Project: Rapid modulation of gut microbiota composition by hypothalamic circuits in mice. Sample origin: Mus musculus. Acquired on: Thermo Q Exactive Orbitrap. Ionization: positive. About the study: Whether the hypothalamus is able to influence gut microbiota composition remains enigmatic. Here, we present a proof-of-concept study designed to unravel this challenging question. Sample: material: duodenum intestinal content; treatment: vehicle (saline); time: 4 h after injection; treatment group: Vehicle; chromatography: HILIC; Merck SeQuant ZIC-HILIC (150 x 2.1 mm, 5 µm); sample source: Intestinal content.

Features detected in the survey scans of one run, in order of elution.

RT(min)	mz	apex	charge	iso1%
13.78	110.058	1.2e5	-	-
13.78	156.077	1.2e5	-	-
13.78	81.042	1.2e5	-	-
13.78	138.058	1.0e5	-	-
13.78	176.103	9.3e4	-	-
13.78	430.302	9.0e4	-	-
13.78	204.134	8.7e4	-	-
13.78	135.092	8.7e4	-	-
13.78	373.314	6.8e4	-	-
13.78	564.050	6.8e4	-	-
13.78	107.053	6.6e4	-	-
13.78	188.139	6.2e4	-	-
13.78	271.074	5.8e4	-	-
13.78	138.995	5.3e4	-	-
13.78	158.096	5.1e4	-	-
13.78	396.310	4.9e4	-	-
13.78	145.097	4.8e4	-	-
13.78	146.060	4.8e4	-	-
13.78	149.071	4.5e4	-	-
13.78	154.061	4.5e4	-	-
13.78	86.024	4.2e4	-	-
13.78	194.048	4.2e4	-	-
13.78	252.144	4.2e4	-	-
13.78	199.180	4.1e4	-	-
13.78	174.112	3.8e4	-	-
13.78	426.321	3.7e4	-	-
13.83	79.990	1.1e6	-	-
13.83	329.193	3.1e5	-	-
13.83	437.250	1.8e5	-	-
13.83	90.052	1.3e5	-	-
13.83	81.042	1.2e5	-	-
13.83	374.182	1.1e5	-	-
13.83	456.318	1.1e5	-	-
13.83	474.292	6.4e4	-	-
13.83	141.958	5.8e4	-	-
13.83	182.030	4.3e4	-	-
13.83	144.138	3.7e4	-	-
13.88	130.061	5.2e4	-	-
13.94	193.082	1.5e6	-	-
13.94	234.108	9.6e5	-	-
